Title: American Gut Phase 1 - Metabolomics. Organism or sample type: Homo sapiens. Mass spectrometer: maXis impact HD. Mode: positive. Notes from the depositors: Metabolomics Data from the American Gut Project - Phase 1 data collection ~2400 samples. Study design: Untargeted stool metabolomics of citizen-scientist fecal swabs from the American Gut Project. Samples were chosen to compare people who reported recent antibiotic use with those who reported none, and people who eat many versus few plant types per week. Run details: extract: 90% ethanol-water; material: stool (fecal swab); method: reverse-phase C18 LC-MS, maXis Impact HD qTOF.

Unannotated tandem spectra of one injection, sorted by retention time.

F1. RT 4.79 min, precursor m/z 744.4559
125.1538; 27
361.2370; 22
363.2597; 21
364.2557; 24
383.2196; 999
384.2229; 205
385.2290; 54
401.2301; 303
402.2342; 41
740.4753; 20
744.4587; 66

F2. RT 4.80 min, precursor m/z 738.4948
119.0854; 32
145.1008; 40
166.0547; 32
209.1342; 49
227.1326; 33
257.1918; 33
271.2111; 34
275.1446; 35
279.2083; 35
297.2201; 191
298.2210; 51
299.2257; 32
315.2318; 166
316.2362; 53
321.1533; 41
325.2137; 41
343.2267; 364
344.2380; 64
355.0282; 36
361.1885; 38
361.2358; 999
362.2425; 169
363.2556; 48
378.2643; 77
379.2615; 75
383.2195; 357
417.1951; 34
435.2359; 54
517.3221; 33
538.0786; 33
641.3235; 61
705.2706; 38
717.2563; 38
720.0742; 42
735.3144; 58
735.5204; 44

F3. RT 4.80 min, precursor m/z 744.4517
132.0937; 31
154.0491; 41
199.1467; 35
250.1901; 35
277.9497; 46
301.1300; 33
361.2335; 41
362.2379; 59
383.1170; 48
383.1662; 35
383.2188; 999
384.2234; 266
385.2297; 68
386.0418; 33
387.2327; 36
401.2269; 200
402.2357; 76
406.2330; 45
420.1701; 34
421.9857; 33
503.2101; 35
543.0559; 43
561.6227; 35
563.2492; 41
604.8704; 48
648.4149; 45
654.2416; 54
657.1988; 47
665.4525; 33
667.3422; 36
672.7618; 39
685.0716; 34
705.6467; 36
715.3792; 34
721.7386; 39
742.3517; 75

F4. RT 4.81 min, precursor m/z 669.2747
89.0505; 139
107.0862; 66
115.9622; 64
133.0829; 84
146.0914; 64
147.1001; 88
176.9809; 75
188.1072; 62
225.1811; 101
259.1355; 60
275.1482; 60
278.0943; 60
283.1843; 69
319.2255; 56
351.2079; 62
379.2484; 99
399.1965; 71
402.1962; 62
451.0419; 73
456.2870; 64
467.1722; 58
489.2131; 124
500.2637; 69
519.2164; 62
526.3094; 56
549.2274; 120
550.1555; 58
553.1989; 58
570.3063; 56
609.2545; 154
611.2653; 73
629.3715; 64
648.3349; 73
666.0438; 69
666.6989; 118
669.2765; 999

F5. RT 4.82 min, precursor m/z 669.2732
133.0842; 225
145.0938; 78
159.0416; 94
177.1124; 76
178.0933; 86
179.1275; 78
183.1346; 86
196.1246; 76
200.1003; 73
215.1258; 139
219.1217; 73
220.1031; 76
265.1684; 81
271.1936; 73
284.0934; 73
306.1288; 89
309.1566; 116
357.8348; 86
388.2643; 73
393.1354; 73
424.9801; 83
427.2034; 83
453.7999; 73
469.2151; 94
479.5277; 116
489.2042; 109
500.2132; 83
501.2682; 78
549.2463; 207
582.8984; 76
588.8331; 129
609.2405; 195
624.6302; 111
667.2867; 131
667.3895; 124
669.2744; 999

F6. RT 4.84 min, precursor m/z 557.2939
89.0568; 38
117.0906; 120
131.0682; 65
141.0692; 43
142.0969; 46
173.1369; 40
175.1358; 43
177.1107; 46
195.1295; 69
221.0655; 36
228.1895; 36
247.2049; 38
280.1387; 40
291.0341; 51
293.2151; 43
302.1066; 43
309.0485; 46
309.1269; 43
319.1309; 51
355.3069; 38
380.1608; 58
407.1343; 43
422.2061; 51
424.2034; 46
449.1979; 82
474.1404; 42
491.9523; 52
500.4416; 46
507.7700; 44
522.3177; 39
524.6285; 40
541.3933; 74
543.3359; 40
555.2381; 39
555.2875; 48
557.2900; 999

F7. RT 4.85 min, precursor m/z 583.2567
117.0898; 54
119.0879; 50
152.9440; 47
168.0699; 54
209.7958; 54
210.9226; 56
211.1224; 57
215.1281; 59
222.1577; 59
225.0990; 50
227.1261; 65
238.1194; 79
239.1180; 108
241.1792; 284
251.1232; 57
252.1282; 63
263.2014; 50
281.0954; 59
297.1221; 542
298.1178; 74
312.8493; 57
323.1432; 54
327.1912; 49
331.1078; 70
342.7099; 56
349.1624; 63
353.1425; 49
404.1664; 84
446.1666; 52
467.2536; 63
551.3022; 52
551.3816; 56
564.3249; 49
566.2410; 66
567.3783; 52
583.2608; 999

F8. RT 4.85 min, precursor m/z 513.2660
89.0662; 71
104.0730; 47
121.0989; 51
132.0459; 64
133.0908; 103
164.0693; 41
171.1402; 49
196.1351; 47
199.1527; 47
217.1404; 49
225.1882; 41
227.1337; 41
239.1806; 52
247.0026; 54
261.1257; 45
265.2076; 60
331.2227; 54
356.2462; 49
359.1552; 52
371.2209; 45
379.2185; 41
412.1942; 47
418.0737; 56
425.1917; 39
431.1555; 56
443.3164; 49
457.2269; 52
471.2084; 51
479.2362; 52
495.3218; 64
510.3176; 41
510.6823; 51
510.8111; 54
511.2513; 112
511.3140; 60
513.2701; 999

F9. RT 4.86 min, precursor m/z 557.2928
87.0415; 31
89.0589; 37
103.0415; 35
105.9994; 30
117.0905; 62
126.1001; 37
131.0687; 31
143.1065; 36
144.9961; 44
155.0971; 29
168.0235; 26
177.1316; 26
197.1054; 30
215.1306; 46
232.1627; 41
237.1881; 27
248.9760; 27
259.1709; 42
264.0587; 27
265.1664; 28
276.1176; 58
292.1565; 28
293.1528; 27
315.1500; 27
337.4128; 27
380.6900; 26
422.2152; 87
448.1858; 46
470.0858; 34
480.2386; 26
501.7649; 32
539.3080; 26
541.3994; 26
542.2952; 26
555.3080; 42
557.2976; 999

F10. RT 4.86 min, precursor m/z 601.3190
97.0992; 47
121.1040; 38
133.0795; 67
147.1167; 45
168.1093; 50
177.9950; 43
181.0155; 47
188.1056; 40
199.1261; 40
201.1145; 57
210.1160; 39
216.1309; 54
229.1688; 39
245.1638; 91
265.1523; 40
285.1197; 47
291.2322; 46
308.0703; 43
320.1835; 46
327.1986; 45
371.2032; 39
389.2198; 42
391.1918; 43
404.0596; 47
405.2459; 45
490.0622; 50
511.1531; 42
539.2378; 68
541.2829; 56
583.2304; 40
584.2404; 42
597.3527; 40
598.3073; 61
598.3660; 66
599.2689; 116
601.3217; 999

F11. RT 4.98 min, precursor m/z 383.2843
133.0851; 27
171.1381; 999
172.1417; 136
365.2541; 127
366.2551; 20

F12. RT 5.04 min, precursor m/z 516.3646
89.0596; 40
133.0861; 38
171.1380; 999
172.1416; 117
177.1113; 21
497.3322; 167
498.3394; 36
514.3582; 211

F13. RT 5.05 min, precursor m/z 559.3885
89.0597; 44
133.0853; 47
171.1379; 999
172.1412; 87
177.1112; 39
541.3578; 244
542.3621; 71
559.3871; 153

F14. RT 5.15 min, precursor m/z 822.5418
89.0618; 45
133.0846; 66
171.1380; 960
172.1413; 88
177.1135; 31
215.1603; 21
805.5096; 62
806.5164; 24
819.5385; 19
822.5447; 999

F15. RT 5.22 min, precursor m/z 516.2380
108.0455; 25
145.0466; 48
171.1382; 53
199.1348; 43
209.0785; 24
215.1298; 31
231.0904; 29
237.0924; 57
238.1021; 225
239.1068; 50
250.1014; 95
251.1097; 40
261.0979; 37
263.1117; 26
264.0816; 37
264.1195; 78
276.1157; 79
292.1501; 82
293.1568; 39
306.1287; 79
320.1447; 190
321.1424; 40
322.1579; 23
338.1552; 531
339.1580; 69
340.1581; 35
346.1238; 34
364.1328; 26
380.2016; 999
381.2031; 175
382.2065; 42
406.1827; 277
407.1835; 83
445.2196; 43
473.1827; 28
516.2427; 406

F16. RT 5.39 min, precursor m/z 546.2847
93.0629; 17
117.0712; 17
133.1023; 43
139.1107; 19
151.0924; 22
152.1503; 17
159.1104; 31
162.1115; 23
173.1313; 23
184.0746; 19
187.1491; 17
197.0525; 22
233.1528; 20
269.2086; 19
287.2301; 16
291.1972; 25
307.2242; 25
317.3788; 20
337.2566; 22
351.1887; 29
351.2137; 26
406.1323; 21
411.2305; 50
424.9036; 17
429.2436; 23
457.2528; 26
461.2949; 17
468.2302; 18
478.4984; 18
505.8007; 19
526.3097; 72
527.3133; 28
528.2686; 81
529.2950; 19
543.2933; 35
546.2841; 999

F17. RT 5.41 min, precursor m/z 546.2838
109.0968; 18
123.0817; 30
125.0684; 22
133.1013; 35
162.1100; 17
173.1309; 33
178.1167; 19
186.1500; 18
206.1583; 28
215.1218; 17
225.1257; 22
232.1276; 24
235.0707; 20
263.2917; 17
274.1917; 18
283.2104; 22
289.2135; 18
329.1856; 20
334.0519; 18
351.2128; 20
355.2612; 36
368.2595; 25
370.2698; 20
373.2647; 18
413.1930; 18
422.9023; 20
475.3703; 18
485.6833; 21
526.3028; 33
528.2680; 81
529.2812; 49
543.2435; 30
543.3116; 25
543.3977; 18
544.2947; 18
546.2839; 999

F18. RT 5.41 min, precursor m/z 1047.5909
123.0811; 70
157.0944; 79
158.1106; 73
161.1334; 70
269.1971; 82
274.7037; 82
276.1298; 96
303.1506; 82
311.1750; 73
325.2520; 321
326.2458; 166
353.2437; 253
371.2600; 231
372.2628; 129
453.3227; 79
482.6813; 98
507.2907; 93
518.2221; 96
524.2967; 999
525.3032; 481
526.3055; 104
547.2968; 96
574.6002; 93
580.1945; 79
615.3668; 90
693.2867; 73
694.2778; 84
700.4078; 73
710.3849; 104
728.3414; 82
736.3156; 79
830.3740; 76
855.4276; 87
890.1851; 76
1043.4663; 113
1044.4280; 84

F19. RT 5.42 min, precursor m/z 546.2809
79.0536; 55
89.0605; 105
95.0892; 41
103.0396; 45
117.0957; 58
121.0610; 64
123.1152; 45
124.0801; 53
146.0969; 91
147.1152; 95
174.1285; 48
187.1419; 50
196.0644; 46
213.1774; 67
223.1138; 46
227.1750; 57
231.1796; 69
235.1705; 46
243.1190; 43
245.0512; 53
247.2081; 122
252.0946; 46
253.1705; 41
267.1959; 53
305.2069; 43
309.0476; 86
322.7021; 48
333.1852; 45
335.0671; 43
389.1866; 53
405.1661; 55
450.7383; 50
454.7716; 67
528.2680; 91
529.2994; 72
546.2824; 999

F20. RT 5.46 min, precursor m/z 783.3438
135.1160; 74
161.1364; 74
175.1128; 58
177.1676; 53
182.9393; 45
195.1171; 64
215.1843; 191
223.1533; 69
235.0524; 49
239.1773; 65
267.2172; 60
275.1951; 76
281.1897; 60
321.2553; 55
339.2672; 71
357.2318; 47
357.2824; 999
358.2863; 131
367.2684; 47
375.2897; 131
431.2408; 74
471.1867; 68
483.2294; 85
617.3499; 49
663.2999; 87
664.2918; 59
674.3314; 62
704.3723; 72
718.3145; 47
723.3088; 142
725.3298; 59
761.4095; 62
779.4073; 82
781.3752; 62
781.4877; 58
783.3470; 546

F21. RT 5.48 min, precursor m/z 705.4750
89.0600; 25
121.1021; 27
159.1197; 32
161.1344; 25
167.1089; 22
173.1319; 24
175.1513; 41
187.1492; 20
195.1393; 42
196.1369; 22
203.1823; 22
215.1785; 32
217.1945; 21
221.1512; 36
223.1651; 24
225.1596; 49
235.1708; 20
243.1768; 22
263.1971; 30
285.1855; 63
321.2583; 33
337.2556; 70
339.2652; 49
340.2651; 25
355.2603; 209
356.2623; 23
357.2791; 999
358.2813; 258
373.2747; 137
375.2844; 65
376.2928; 31
583.3076; 21
645.3214; 25

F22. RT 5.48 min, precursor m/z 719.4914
129.0695; 46
133.1031; 47
135.1166; 102
145.1022; 62
149.1363; 89
155.0825; 36
159.1152; 41
161.1342; 57
167.1055; 37
193.1211; 38
202.1668; 37
215.1809; 59
225.1644; 125
229.1950; 86
247.1661; 55
248.1748; 51
261.1879; 50
274.1877; 44
285.1933; 50
337.2575; 113
338.2600; 47
339.2633; 50
355.2639; 390
356.2721; 123
357.2025; 73
357.2367; 92
357.2804; 999
358.2836; 348
373.2746; 390
374.2757; 54
375.2884; 139
376.2984; 50
410.3248; 57
539.2806; 42
619.4003; 44
645.3156; 89

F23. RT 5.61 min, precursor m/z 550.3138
81.0595; 10
131.0774; 12
163.1126; 10
171.1153; 9
173.1358; 9
197.1437; 11
199.1412; 9
201.1314; 10
215.1754; 11
229.1622; 18
231.1731; 15
252.0459; 11
269.2130; 10
309.2895; 14
328.6607; 13
337.2356; 11
340.2103; 11
367.2475; 17
411.2387; 22
435.1794; 12
448.1983; 13
512.3089; 13
530.2850; 28
530.3320; 11
531.2749; 15
532.3041; 63
533.2936; 45
533.3393; 20
534.3120; 11
538.8050; 19
540.3030; 21
547.3148; 22
548.2412; 13
548.2983; 420
548.3635; 10
550.3134; 999

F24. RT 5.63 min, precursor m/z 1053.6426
136.0369; 26
199.1469; 23
203.1480; 21
215.1831; 22
218.0832; 21
225.1601; 26
229.1603; 33
236.0948; 38
243.1750; 32
276.1308; 22
295.2419; 42
321.2581; 61
331.1762; 25
337.2517; 90
338.2615; 29
339.2677; 113
340.2696; 25
355.2629; 72
382.2010; 29
490.2946; 100
491.2978; 36
492.3103; 913
493.3126; 218
494.3146; 61
508.3056; 296
509.3092; 108
510.3224; 258
511.3240; 121
512.3443; 32
526.3162; 369
527.3204; 117
528.3326; 999
529.3332; 249
530.3439; 32
1051.6208; 23
1053.6425; 97

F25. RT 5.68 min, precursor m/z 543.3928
89.0603; 24
133.0859; 49
199.1694; 999
200.1729; 123
525.3641; 176
526.3677; 63
543.3945; 84

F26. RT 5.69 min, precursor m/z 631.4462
89.0599; 46
133.0859; 62
177.1119; 21
199.1694; 999
200.1730; 112
613.4171; 131
614.4198; 34
631.4459; 156

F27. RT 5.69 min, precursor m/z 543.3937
89.0602; 41
133.0857; 41
177.1114; 22
199.1692; 999
200.1728; 143
525.3630; 167
526.3671; 48
543.3926; 82

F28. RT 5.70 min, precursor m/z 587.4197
89.0597; 38
133.0859; 47
177.1122; 21
199.1696; 999
200.1728; 124
569.3898; 156
570.3933; 48
587.4202; 140

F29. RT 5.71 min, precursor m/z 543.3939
89.0603; 48
133.0864; 56
199.1693; 999
200.1728; 135
525.3627; 178
526.3659; 48
543.3940; 82

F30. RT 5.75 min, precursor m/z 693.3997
89.0584; 36
117.0885; 38
121.0999; 45
124.0798; 40
133.0853; 90
135.1134; 48
149.1362; 58
171.1332; 38
173.0684; 32
199.1679; 69
213.2262; 42
223.1440; 32
271.1650; 72
309.1852; 35
319.1348; 46
345.1707; 34
349.1819; 126
365.2107; 73
365.3012; 38
371.1618; 308
374.7236; 33
469.9128; 35
520.2745; 42
523.7686; 39
571.2926; 33
595.3154; 55
596.3490; 45
635.4236; 56
642.2824; 39
688.1946; 46
689.8064; 35
690.1321; 48
690.4543; 87
691.4500; 129
691.6681; 34
693.4027; 999

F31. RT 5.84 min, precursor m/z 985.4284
149.0612; 59
156.9925; 98
163.1023; 57
173.1391; 54
179.0861; 54
192.0949; 55
195.1115; 68
210.0993; 61
221.1249; 126
240.1954; 74
275.1770; 70
291.1805; 70
363.2289; 81
364.2753; 70
423.2601; 54
424.2464; 72
435.3043; 66
533.2032; 57
552.3340; 55
559.7893; 54
583.2523; 59
625.3368; 61
685.3192; 90
745.3876; 57
865.3864; 83
866.3954; 94
908.6491; 55
923.4090; 131
925.3921; 139
925.4814; 76
926.4348; 85
964.2925; 57
981.4430; 94
982.4293; 118
983.4487; 229
985.4242; 999

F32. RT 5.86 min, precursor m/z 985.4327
81.0687; 59
115.8432; 73
122.1029; 78
131.0832; 85
147.1208; 80
179.0867; 72
185.1288; 59
199.0494; 59
209.1407; 106
221.1330; 73
329.2618; 65
363.2411; 114
399.3069; 60
423.2576; 68
506.2828; 60
559.4174; 60
611.3297; 59
625.2968; 60
666.8547; 62
749.3564; 65
805.3593; 64
863.4039; 127
865.3890; 52
866.3878; 57
866.8124; 81
903.3229; 54
904.4438; 55
908.6343; 55
923.4242; 85
924.4551; 75
925.4061; 70
926.4149; 83
981.4286; 59
983.3647; 54
983.4537; 266
985.4365; 999

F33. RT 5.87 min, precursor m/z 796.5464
89.0602; 117
133.0843; 72
147.1104; 42
156.0721; 42
161.1333; 41
168.1028; 41
199.1517; 40
207.7831; 40
213.1059; 37
247.7821; 60
313.2678; 36
327.1717; 40
333.0892; 39
334.2423; 40
369.1873; 44
437.2703; 62
454.2935; 49
486.2253; 39
536.3395; 45
545.3503; 50
677.3720; 44
681.6830; 49
716.7005; 40
731.8859; 37
737.3737; 45
750.9509; 49
753.7687; 47
769.0256; 47
791.6509; 41
792.5961; 52
793.3331; 55
793.3823; 66
793.4972; 67
793.5829; 55
794.5005; 41
796.5466; 999

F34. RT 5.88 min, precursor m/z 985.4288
131.0699; 38
147.1192; 57
179.0837; 58
183.1156; 62
192.0950; 44
219.1435; 44
220.1425; 40
227.1772; 43
231.1793; 39
235.1490; 60
249.1645; 52
294.1725; 63
337.1668; 50
363.2375; 53
505.4028; 40
521.7761; 43
536.2299; 39
623.3061; 40
625.3023; 59
632.2633; 41
687.3370; 52
687.3883; 49
750.4044; 48
801.3642; 53
805.4510; 41
858.5038; 44
863.4031; 55
923.4297; 44
924.4319; 53
925.4019; 123
926.4281; 64
981.4365; 68
982.4521; 65
982.5967; 41
983.4462; 549
985.4283; 999

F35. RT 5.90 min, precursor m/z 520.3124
89.0602; 280
95.0868; 163
105.0682; 104
107.0840; 166
109.1038; 181
121.1027; 276
122.1065; 88
125.0926; 82
131.0837; 83
133.0987; 254
147.1150; 454
148.1198; 110
161.1291; 163
175.1479; 129
177.1116; 176
188.1066; 83
203.1785; 923
204.1833; 134
261.2222; 229
263.1998; 462
264.2038; 140
321.2408; 97
323.2227; 400
324.2181; 143
381.2622; 177
383.2420; 682
384.2504; 122
403.2567; 91
417.2325; 90
439.7537; 94
441.2851; 206
443.2629; 999
444.2732; 137
463.2701; 229
472.1764; 107
518.3546; 121

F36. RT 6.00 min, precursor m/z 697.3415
101.0591; 159
131.0675; 44
133.0845; 101
147.1188; 53
157.0977; 46
159.1124; 51
168.1065; 56
199.1509; 51
213.1623; 51
247.2101; 67
276.1461; 43
315.2359; 132
337.2213; 56
397.2339; 86
455.2682; 104
456.2765; 77
457.2561; 82
459.2642; 50
505.2783; 60
515.3027; 132
517.2756; 101
518.2910; 53
575.3248; 44
576.3382; 80
577.3013; 165
635.3464; 151
636.3372; 127
637.3234; 193
693.3373; 49
693.4393; 190
694.3414; 92
694.4402; 212
695.1668; 50
695.3604; 992
695.4393; 127
697.3457; 999

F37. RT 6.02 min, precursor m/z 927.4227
89.0635; 44
145.1029; 76
157.0902; 77
167.0888; 42
169.1012; 50
183.1039; 42
186.1346; 47
197.1312; 74
221.1358; 46
271.0057; 54
361.1217; 38
365.2467; 129
505.2901; 67
508.2701; 42
565.3132; 45
625.3412; 60
627.3137; 62
687.3500; 77
701.4100; 42
747.3787; 62
749.3688; 44
805.3995; 46
807.3809; 44
826.5502; 66
828.5639; 39
865.4336; 98
866.4398; 55
867.4131; 142
868.4198; 110
869.4299; 54
923.4150; 52
924.4304; 86
925.0572; 45
925.4395; 780
925.5694; 93
927.4280; 999

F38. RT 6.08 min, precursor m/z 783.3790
89.0577; 99
117.0724; 76
134.1037; 56
166.0879; 61
171.1376; 64
177.1115; 124
211.0493; 70
211.1496; 104
228.2055; 67
247.2127; 56
253.1961; 82
317.1940; 70
320.6851; 65
333.2428; 57
423.2453; 54
483.2766; 76
541.2751; 61
541.3132; 68
543.2899; 185
574.3395; 61
601.3333; 152
602.3397; 59
603.3183; 109
661.3645; 92
663.3843; 64
664.3602; 103
721.3714; 260
722.3739; 73
723.3561; 145
724.3694; 85
779.3876; 127
779.4305; 95
780.3853; 93
781.0213; 64
781.4023; 631
783.3809; 999

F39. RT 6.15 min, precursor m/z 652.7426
85.1028; 244
89.0589; 651
117.0878; 266
119.0865; 284
121.0640; 155
133.0842; 999
134.0882; 141
144.0751; 133
146.0925; 147
149.0975; 151
166.0909; 179
175.0964; 203
177.1102; 588
199.1242; 135
199.1646; 141
221.1412; 415
232.1287; 322
247.2031; 286
291.2299; 298
311.2010; 157
333.2189; 159
335.2509; 141
355.2240; 258
377.2438; 167
407.2002; 224
408.2021; 159
437.2304; 222
495.2570; 167
645.4100; 201
645.7478; 187
646.7394; 143
647.0539; 232
649.4260; 224
650.7496; 485
651.0831; 397
652.7374; 969

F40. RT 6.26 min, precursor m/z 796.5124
133.0860; 15
227.1992; 22
228.2038; 25
595.3304; 30
792.5593; 21
793.4792; 62
793.9774; 54
794.4806; 27
796.5119; 999
